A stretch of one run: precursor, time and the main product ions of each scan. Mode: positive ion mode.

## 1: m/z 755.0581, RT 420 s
    [115.1123,19]
    [173.1537,22]
    [175.1352,7]
    [231.1945,7]
    [356.2851,11]
    [365.1438,9]
    [700.5072,7]
    [743.0474,10]
    [743.5658,7]
    [751.5679,94]
    [752.0733,100]
    [752.5798,66]
    [753.0851,28]
    [755.0482,37]

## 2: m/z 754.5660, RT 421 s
    [117.0932,7]
    [173.1548,10]
    [175.1381,8]
    [231.1944,5]
    [233.1768,6]
    [356.7844,5]
    [695.2603,5]
    [743.0496,7]
    [743.5684,8]
    [744.0681,6]
    [744.5626,6]
    [751.5717,91]
    [752.0708,100]
    [752.5764,59]

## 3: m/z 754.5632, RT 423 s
    [115.1111,15]
    [117.0913,17]
    [173.1544,10]
    [175.1311,6]
    [233.1768,7]
    [281.2516,5]
    [371.2377,5]
    [743.0591,13]
    [743.5737,7]
    [751.5724,71]
    [751.9036,7]
    [752.0753,100]
    [752.5779,49]
    [754.5522,72]

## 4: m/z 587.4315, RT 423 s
    [131.0765,10]
    [133.0836,12]
    [144.0807,9]
    [221.1415,9]
    [268.1963,9]
    [331.3136,9]
    [457.3460,13]
    [545.9541,9]
    [578.9134,14]
    [579.4058,10]
    [579.9308,8]
    [584.5720,10]
    [585.4205,8]
    [587.4273,100]

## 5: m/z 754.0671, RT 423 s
    [115.1106,10]
    [116.1195,4]
    [117.0912,11]
    [173.1526,15]
    [203.1637,4]
    [231.1989,6]
    [233.1729,9]
    [281.2447,6]
    [743.0544,12]
    [743.5592,9]
    [751.0864,4]
    [751.5713,66]
    [751.7808,4]
    [752.0716,100]

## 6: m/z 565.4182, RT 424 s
    [227.8991,7]
    [290.1633,8]
    [333.1871,7]
    [388.7834,8]
    [461.7574,7]
    [519.3473,8]
    [551.2860,7]
    [556.8941,22]
    [557.9064,12]
    [559.8831,7]
    [560.8830,7]
    [563.3294,7]
    [563.8156,7]
    [565.4136,100]

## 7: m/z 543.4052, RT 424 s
    [124.0820,8]
    [133.0862,9]
    [185.1316,8]
    [210.1082,9]
    [457.3122,8]
    [468.8292,8]
    [480.4938,10]
    [481.0649,8]
    [501.7872,9]
    [534.8811,18]
    [535.3915,14]
    [536.3849,16]
    [537.3591,13]
    [543.3979,100]

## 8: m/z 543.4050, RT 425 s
    [102.0659,6]
    [133.0833,10]
    [135.1155,7]
    [177.1141,8]
    [413.3267,6]
    [494.8463,5]
    [509.9938,9]
    [534.5123,5]
    [534.8830,21]
    [535.3877,24]
    [535.8817,10]
    [536.3828,9]
    [537.3632,8]
    [543.3987,100]

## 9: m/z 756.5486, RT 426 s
    [115.1105,19]
    [117.0871,15]
    [173.1535,46]
    [214.1547,21]
    [243.1738,18]
    [272.1988,16]
    [301.2204,13]
    [330.2323,15]
    [359.2631,13]
    [487.3076,13]
    [745.5359,19]
    [752.5919,17]
    [754.0471,99]
    [754.5507,100]

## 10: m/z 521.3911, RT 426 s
    [117.0877,7]
    [147.0525,7]
    [177.1146,13]
    [285.2800,8]
    [328.7598,7]
    [350.2683,8]
    [361.7204,7]
    [421.2297,10]
    [512.8692,47]
    [513.3708,12]
    [513.8726,9]
    [515.3522,16]
    [519.5147,7]
    [521.3851,100]

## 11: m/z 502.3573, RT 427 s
    [111.0732,13]
    [133.0854,19]
    [177.1121,29]
    [210.1254,19]
    [333.1833,14]
    [384.2345,19]
    [490.8578,62]
    [491.3589,48]
    [492.8732,18]
    [493.3364,63]
    [493.8351,36]
    [499.3684,100]
    [499.8742,77]
    [500.3657,25]

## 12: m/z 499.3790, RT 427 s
    [133.0861,38]
    [327.7514,15]
    [392.7494,15]
    [395.7281,15]
    [439.1950,11]
    [457.1931,11]
    [490.8598,100]
    [491.3595,68]
    [491.8549,21]
    [492.8564,13]
    [493.3323,30]
    [493.8347,35]
    [497.3676,18]
    [499.3731,92]

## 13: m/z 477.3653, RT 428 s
    [103.0751,12]
    [124.0820,11]
    [133.0864,14]
    [331.1833,13]
    [370.7349,17]
    [371.2370,14]
    [373.2023,14]
    [460.3528,11]
    [468.8450,100]
    [469.3443,46]
    [469.8457,41]
    [470.3524,19]
    [471.3214,51]
    [471.8260,28]

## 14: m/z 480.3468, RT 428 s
    [124.0776,17]
    [210.1053,17]
    [330.2288,17]
    [340.6976,16]
    [371.2411,31]
    [468.8465,75]
    [469.3493,42]
    [469.8417,60]
    [471.3222,96]
    [471.8223,100]
    [472.3295,65]
    [477.3596,90]
    [477.8591,54]
    [478.3594,35]

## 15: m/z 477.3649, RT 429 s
    [102.0652,11]
    [133.0870,14]
    [177.1143,14]
    [362.2276,17]
    [370.7356,29]
    [435.3714,10]
    [468.8456,86]
    [469.3457,42]
    [469.8459,19]
    [471.3238,50]
    [471.8282,14]
    [472.3292,15]
    [475.3535,20]
    [477.3600,100]

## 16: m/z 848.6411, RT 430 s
    [95.0836,4]
    [133.0874,4]
    [177.1131,3]
    [178.0907,3]
    [191.0923,4]
    [309.1727,3]
    [310.2014,3]
    [327.1938,4]
    [525.0082,3]
    [831.5978,10]
    [832.6012,4]
    [832.8616,4]
    [846.5734,4]
    [848.6305,100]

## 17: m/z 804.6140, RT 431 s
    [97.1035,3]
    [133.0852,7]
    [155.0916,3]
    [177.1236,3]
    [241.2625,3]
    [243.1561,4]
    [315.1936,3]
    [342.8477,3]
    [344.2223,3]
    [452.7150,3]
    [787.5768,8]
    [788.5765,7]
    [802.5997,3]
    [804.6055,100]

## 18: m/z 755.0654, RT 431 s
    [115.1108,9]
    [117.0911,10]
    [173.1545,29]
    [174.1603,6]
    [175.1323,5]
    [231.1940,7]
    [445.3086,5]
    [602.4174,4]
    [743.5482,6]
    [746.5379,5]
    [751.5714,60]
    [752.0746,100]
    [752.5783,64]
    [753.0745,39]

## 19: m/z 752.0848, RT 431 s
    [115.1132,14]
    [117.0892,9]
    [118.0919,4]
    [173.1544,22]
    [175.1307,6]
    [214.1563,5]
    [231.1992,5]
    [233.1749,6]
    [347.2821,4]
    [429.2872,5]
    [743.0632,8]
    [743.5631,6]
    [744.0530,4]
    [752.0741,100]

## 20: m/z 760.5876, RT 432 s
    [99.0835,19]
    [177.1044,22]
    [185.1287,19]
    [227.1462,19]
    [243.1497,23]
    [327.2187,20]
    [425.2831,19]
    [743.5512,100]
    [744.5417,46]
    [744.5782,56]
    [757.0236,85]
    [757.5316,69]
    [758.0206,44]
    [758.5300,19]

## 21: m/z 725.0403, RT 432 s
    [155.0989,7]
    [173.1541,23]
    [174.1592,12]
    [192.1131,7]
    [214.1591,8]
    [289.2392,7]
    [294.2072,8]
    [327.7763,8]
    [504.4313,7]
    [714.0370,12]
    [717.7869,7]
    [721.4838,8]
    [722.5514,100]
    [723.0527,52]

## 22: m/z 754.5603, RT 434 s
    [115.1123,25]
    [117.0918,24]
    [173.1534,71]
    [175.1335,19]
    [214.1560,29]
    [231.1943,45]
    [233.1746,24]
    [243.1777,30]
    [269.7194,36]
    [272.2000,38]
    [751.5724,56]
    [752.0757,96]
    [752.5745,48]
    [754.5523,100]

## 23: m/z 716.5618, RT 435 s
    [117.0930,12]
    [173.1548,44]
    [175.1337,23]
    [177.1091,11]
    [185.1361,11]
    [214.1572,13]
    [221.1391,10]
    [231.1940,16]
    [233.1765,15]
    [241.1977,7]
    [347.2802,9]
    [699.5231,14]
    [714.2975,8]
    [716.5519,100]

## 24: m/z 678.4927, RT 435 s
    [184.0719,11]
    [199.0894,9]
    [199.1259,9]
    [221.1517,10]
    [241.1421,9]
    [265.1651,12]
    [337.1014,14]
    [365.1320,33]
    [374.2064,11]
    [638.5486,10]
    [657.4936,10]
    [674.5335,19]
    [675.5349,10]
    [678.4859,100]

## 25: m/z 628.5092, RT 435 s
    [124.0776,6]
    [133.0872,11]
    [146.0922,8]
    [173.1548,8]
    [177.1151,8]
    [241.2533,6]
    [265.1650,8]
    [265.8084,6]
    [394.8479,6]
    [415.2581,7]
    [611.4716,34]
    [612.4788,16]
    [613.4670,7]
    [628.5001,100]

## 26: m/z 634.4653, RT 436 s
    [111.1206,14]
    [124.0843,13]
    [133.0850,20]
    [146.0875,14]
    [155.0970,15]
    [294.8319,15]
    [301.2261,14]
    [309.1879,17]
    [316.6992,14]
    [389.8584,13]
    [422.0385,17]
    [517.7584,16]
    [631.5028,19]
    [634.4561,100]

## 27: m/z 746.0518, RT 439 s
    [115.1117,24]
    [117.0911,17]
    [173.1537,78]
    [175.1328,23]
    [231.1956,37]
    [233.1768,24]
    [269.7198,23]
    [272.1956,16]
    [289.2368,26]
    [291.2178,16]
    [298.7387,21]
    [743.0587,84]
    [743.5612,100]
    [744.0609,47]

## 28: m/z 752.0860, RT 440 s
    [115.0762,2]
    [115.1108,12]
    [117.0915,7]
    [159.1366,2]
    [173.1532,12]
    [175.1316,5]
    [231.1985,4]
    [233.1751,5]
    [291.2206,2]
    [311.2241,3]
    [743.0599,3]
    [743.5593,5]
    [745.5435,3]
    [752.0757,100]

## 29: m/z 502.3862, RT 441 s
    [132.0708,9]
    [154.9331,8]
    [173.1562,9]
    [175.1365,10]
    [187.1170,11]
    [195.1481,9]
    [209.1122,9]
    [214.1505,8]
    [231.0856,9]
    [235.1623,9]
    [257.8688,11]
    [309.1971,9]
    [372.8039,9]
    [502.3800,100]

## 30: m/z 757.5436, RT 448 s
    [115.1124,4]
    [173.1529,9]
    [753.5737,4]
    [754.0500,76]
    [754.5544,100]
    [755.0527,51]
    [755.5532,18]

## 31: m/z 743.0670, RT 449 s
    [115.1117,18]
    [117.0919,13]
    [173.1543,34]
    [174.1579,7]
    [175.1329,7]
    [231.1951,26]
    [233.1747,14]
    [269.7198,14]
    [289.2371,10]
    [291.2184,8]
    [298.7398,17]
    [327.7594,8]
    [356.7801,10]
    [743.0603,100]

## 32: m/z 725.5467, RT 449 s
    [115.1123,9]
    [173.1522,16]
    [274.2141,7]
    [298.7343,7]
    [337.1050,8]
    [429.2946,10]
    [507.2758,7]
    [714.0318,15]
    [714.5389,11]
    [715.0386,10]
    [715.5460,10]
    [722.5519,100]
    [723.0512,75]
    [723.5566,30]

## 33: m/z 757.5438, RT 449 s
    [115.1109,5]
    [173.1538,8]
    [753.5721,4]
    [754.0536,66]
    [754.5551,100]
    [755.0558,61]
    [755.5567,34]
    [757.5327,33]

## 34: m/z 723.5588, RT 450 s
    [95.0856,17]
    [115.1122,40]
    [117.0946,24]
    [173.1543,33]
    [231.1912,22]
    [233.1749,28]
    [369.2571,28]
    [601.4297,22]
    [714.0292,31]
    [714.5384,60]
    [715.0386,31]
    [716.5134,24]
    [722.0002,17]
    [723.5503,100]

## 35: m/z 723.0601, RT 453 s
    [115.1105,17]
    [117.0905,11]
    [173.1528,21]
    [175.1307,9]
    [214.1536,7]
    [231.1976,11]
    [359.2333,7]
    [365.1396,11]
    [714.0336,12]
    [714.5386,9]
    [715.0474,9]
    [715.5506,10]
    [721.4816,8]
    [723.0563,100]

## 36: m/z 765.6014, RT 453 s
    [102.0644,16]
    [118.0990,16]
    [166.0850,14]
    [183.0923,14]
    [218.1875,14]
    [283.0215,19]
    [309.9075,16]
    [503.2964,18]
    [762.0334,100]
    [762.5396,84]
    [763.0444,48]
    [763.5320,36]
    [763.7339,15]
    [764.0442,33]

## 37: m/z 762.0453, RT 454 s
    [109.1468,18]
    [115.1105,27]
    [173.1542,28]
    [177.1104,17]
    [231.2028,23]
    [292.8687,16]
    [309.2090,17]
    [396.7623,18]
    [500.9414,18]
    [757.5301,41]
    [758.0312,61]
    [758.5355,55]
    [759.0181,49]
    [762.0377,100]

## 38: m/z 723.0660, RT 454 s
    [115.1104,12]
    [117.0894,12]
    [173.1529,23]
    [174.1580,11]
    [184.0754,9]
    [231.1891,15]
    [337.1060,10]
    [714.0302,13]
    [714.5384,12]
    [715.0385,18]
    [715.0840,12]
    [716.5375,10]
    [721.3156,10]
    [723.0552,100]

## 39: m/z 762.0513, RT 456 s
    [99.0479,21]
    [115.1088,30]
    [144.0758,23]
    [173.1524,51]
    [174.1514,22]
    [261.1065,24]
    [365.1488,21]
    [504.7485,25]
    [711.4571,22]
    [757.5339,30]
    [758.0386,100]
    [758.5336,85]
    [758.9589,30]
    [759.0435,27]

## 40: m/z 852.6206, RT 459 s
    [201.1649,3]
    [225.1102,3]
    [233.1269,4]
    [280.2018,5]
    [357.9414,4]
    [365.1771,4]
    [441.2254,5]
    [504.7439,4]
    [795.2599,4]
    [813.0304,4]
    [849.5949,4]
    [849.6755,4]
    [850.6557,7]
    [852.6113,100]

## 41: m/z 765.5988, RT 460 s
    [115.1177,9]
    [117.0916,10]
    [173.1562,15]
    [231.1879,12]
    [337.0998,12]
    [366.1430,9]
    [423.1868,9]
    [754.0085,12]
    [762.0530,19]
    [762.5408,45]
    [763.0383,36]
    [763.5372,31]
    [764.0366,9]
    [765.5889,100]

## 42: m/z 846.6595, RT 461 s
    [102.0683,10]
    [117.0899,9]
    [131.1016,9]
    [173.1519,35]
    [175.1368,9]
    [177.1528,9]
    [231.1979,18]
    [251.2079,11]
    [271.0790,11]
    [289.2294,10]
    [289.2522,20]
    [339.2845,10]
    [829.6328,18]
    [846.6514,100]

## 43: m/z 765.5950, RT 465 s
    [115.0742,6]
    [115.1149,10]
    [117.0900,6]
    [173.1522,17]
    [175.1349,5]
    [177.1130,7]
    [233.1716,8]
    [289.2337,5]
    [762.0385,42]
    [762.5377,29]
    [763.0353,47]
    [763.5364,15]
    [764.0428,9]
    [765.5872,100]

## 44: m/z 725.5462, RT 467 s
    [173.1565,24]
    [231.1960,16]
    [233.1750,14]
    [289.2412,12]
    [550.5496,17]
    [568.5714,12]
    [666.4745,16]
    [714.0320,38]
    [714.5405,24]
    [715.0352,12]
    [716.5093,13]
    [722.5519,100]
    [723.0513,94]
    [723.5530,60]

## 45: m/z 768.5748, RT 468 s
    [115.1144,8]
    [173.1519,6]
    [174.1541,6]
    [743.5628,5]
    [764.5087,11]
    [765.0193,24]
    [765.5209,22]
    [765.5884,77]
    [766.0222,8]
    [766.0889,100]
    [766.5291,9]
    [766.5909,40]
    [767.0329,5]
    [768.5679,30]

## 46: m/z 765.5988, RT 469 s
    [115.1121,7]
    [173.1524,7]
    [231.1934,6]
    [561.9332,2]
    [754.5414,2]
    [757.0646,2]
    [757.5530,2]
    [758.7209,2]
    [762.0371,25]
    [762.5385,53]
    [763.0408,28]
    [763.5403,11]
    [764.0428,6]
    [765.5889,100]

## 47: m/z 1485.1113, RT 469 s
    [115.1104,13]
    [173.1559,15]
    [232.2081,8]
    [233.1786,8]
    [463.3350,8]
    [556.2591,8]
    [667.4752,7]
    [680.4561,11]
    [691.3279,9]
    [1485.1095,100]

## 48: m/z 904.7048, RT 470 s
    [173.1526,12]
    [174.1569,6]
    [191.1617,6]
    [230.9738,6]
    [231.1958,9]
    [289.1346,9]
    [289.2434,6]
    [328.2591,7]
    [364.2812,6]
    [562.1975,6]
    [758.0299,6]
    [800.0559,6]
    [887.6727,7]
    [904.6922,100]

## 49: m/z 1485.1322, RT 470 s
    [78.0668,10]
    [115.1119,20]
    [117.0932,8]
    [173.1167,9]
    [173.1545,30]
    [174.1578,7]
    [231.1974,12]
    [232.1961,11]
    [233.1743,8]
    [485.2650,7]
    [530.1318,9]
    [1482.1045,7]
    [1485.1143,100]

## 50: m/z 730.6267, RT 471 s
    [115.0751,17]
    [115.1116,41]
    [117.0911,74]
    [173.1539,100]
    [174.1573,8]
    [175.1331,64]
    [203.1639,11]
    [231.1943,33]
    [233.1748,56]
    [284.2955,9]
    [291.2163,24]
    [349.2576,20]
    [407.3034,17]
    [568.5669,18]

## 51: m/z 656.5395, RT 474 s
    [117.0896,6]
    [133.0941,9]
    [157.1210,6]
    [173.1580,7]
    [212.1795,8]
    [261.7142,6]
    [265.1573,6]
    [406.2715,7]
    [415.2592,12]
    [611.1467,6]
    [639.5024,32]
    [640.5065,13]
    [641.5059,8]
    [656.5302,100]

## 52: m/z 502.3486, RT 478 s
    [115.0812,10]
    [115.1107,18]
    [117.0900,16]
    [182.1382,13]
    [185.1357,12]
    [195.1175,14]
    [233.1729,14]
    [243.1807,12]
    [273.1777,10]
    [287.8006,11]
    [307.2373,10]
    [405.3589,100]
    [406.3589,31]
    [502.3461,10]

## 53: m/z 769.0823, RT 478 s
    [115.1118,8]
    [173.1529,5]
    [341.7734,5]
    [743.5627,5]
    [765.0175,20]
    [765.5176,12]
    [765.5856,67]
    [765.9542,6]
    [766.0231,9]
    [766.0923,100]
    [766.5133,7]
    [766.5930,48]
    [767.0380,5]
    [767.0942,22]

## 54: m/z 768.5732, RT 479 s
    [115.1124,6]
    [117.0908,3]
    [173.1532,10]
    [175.1309,4]
    [764.5197,8]
    [765.0162,32]
    [765.5206,21]
    [765.5863,84]
    [766.0197,13]
    [766.0901,100]
    [766.5204,6]
    [766.5909,75]
    [767.0136,4]
    [768.5703,49]

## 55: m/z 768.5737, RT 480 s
    [115.0742,3]
    [115.1110,4]
    [117.0915,4]
    [173.1536,9]
    [764.5134,17]
    [765.0158,21]
    [765.5178,24]
    [765.5884,69]
    [766.0899,100]
    [766.5118,3]
    [766.5912,66]
    [768.5681,55]

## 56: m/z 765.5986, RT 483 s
    [101.0965,3]
    [115.1117,8]
    [117.0905,7]
    [157.1235,5]
    [173.1545,10]
    [175.1361,3]
    [231.1989,4]
    [233.1760,3]
    [762.0378,19]
    [762.5381,44]
    [763.0369,28]
    [763.5410,15]
    [764.0389,7]
    [765.5874,100]

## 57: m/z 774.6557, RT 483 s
    [115.1122,11]
    [173.1512,11]
    [233.1817,10]
    [264.2680,14]
    [270.2787,12]
    [282.2746,21]
    [300.2852,12]
    [347.2842,10]
    [594.5815,17]
    [612.5913,100]
    [613.5946,63]
    [614.5919,10]
    [772.5169,13]
    [772.9974,19]

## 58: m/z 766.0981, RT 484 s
    [115.1103,5]
    [117.0908,4]
    [173.1540,13]
    [231.1937,7]
    [338.2278,2]
    [754.5219,2]
    [757.0713,3]
    [762.0336,14]
    [762.5375,20]
    [763.0353,26]
    [763.5402,18]
    [764.0383,11]
    [764.5166,38]
    [766.0900,100]

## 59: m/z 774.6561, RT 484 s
    [95.0865,11]
    [173.1518,23]
    [264.2686,13]
    [272.2355,10]
    [282.2776,13]
    [283.2758,13]
    [300.2932,16]
    [312.3250,14]
    [337.0996,16]
    [425.3078,14]
    [594.5771,23]
    [612.5920,100]
    [613.5897,59]
    [614.5963,28]

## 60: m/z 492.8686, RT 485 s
    [115.1109,33]
    [117.0911,53]
    [173.1531,68]
    [175.1329,100]
    [233.1749,73]
    [262.1990,31]
    [272.1926,27]
    [349.2591,27]
    [407.3055,27]
    [481.8710,62]
    [482.3700,54]
    [484.3497,81]
    [484.8493,63]
    [492.8620,92]

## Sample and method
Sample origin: Homo sapiens
Mass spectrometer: maXis
This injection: material: skin swab
Data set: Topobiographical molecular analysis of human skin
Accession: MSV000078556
